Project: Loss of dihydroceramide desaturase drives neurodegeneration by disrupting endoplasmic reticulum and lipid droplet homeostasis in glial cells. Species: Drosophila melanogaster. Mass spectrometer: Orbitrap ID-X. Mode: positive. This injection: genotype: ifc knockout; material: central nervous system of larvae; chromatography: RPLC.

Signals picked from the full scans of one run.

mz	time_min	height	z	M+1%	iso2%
890.024	16.62	4.7e4	2	82	-
834.508	16.62	4.4e4	-	-	-
953.524	16.62	4.3e4	-	-	-
1134.493	16.62	4.0e4	-	-	-
556.442	16.62	4.0e4	-	-	-
232.116	16.62	3.6e4	-	-	-
814.053	16.62	3.4e4	-	-	-
919.545	16.62	3.0e4	-	-	-
883.518	16.63	6.4e4	1	41	-
771.575	16.63	1.6e5	-	-	-
848.693	16.63	1.3e5	1	29	-
862.708	16.63	1.2e5	1	19	-
799.544	16.63	1.2e5	-	-	-
1163.357	16.63	1.0e5	-	-	-
806.629	16.63	8.6e4	1	23	-
785.576	16.63	7.5e4	-	-	-
969.293	16.63	4.9e4	1	46	-
1204.843	16.63	4.6e4	1	70	-
876.531	16.63	4.5e4	-	-	-
400.271	16.63	3.7e4	-	-	-
978.008	16.63	3.7e4	-	-	-
1437.109	16.63	3.3e4	-	-	-
760.637	16.64	1.1e5	1	36	-
861.527	16.64	8.0e4	-	-	-
841.529	16.64	7.5e4	1	63	-
822.046	16.64	5.3e4	2	83	-
902.521	16.64	4.5e4	-	-	-
515.366	16.64	3.4e4	-	-	-
935.531	16.65	4.6e4	-	-	-
1024.620	16.65	3.2e4	-	-	-
814.555	16.65	3.2e4	-	-	-
408.368	16.65	3.0e4	-	-	-
930.225	16.65	3.0e4	1	50	-
812.048	16.65	3.0e4	-	-	-
868.041	16.65	3.0e4	-	-	-
576.466	16.65	1.4e5	-	-	-
1002.494	16.65	1.0e5	1	46	-
553.390	16.65	5.0e4	-	-	-
788.543	16.65	4.9e4	-	-	-
575.445	16.65	4.5e4	-	-	-
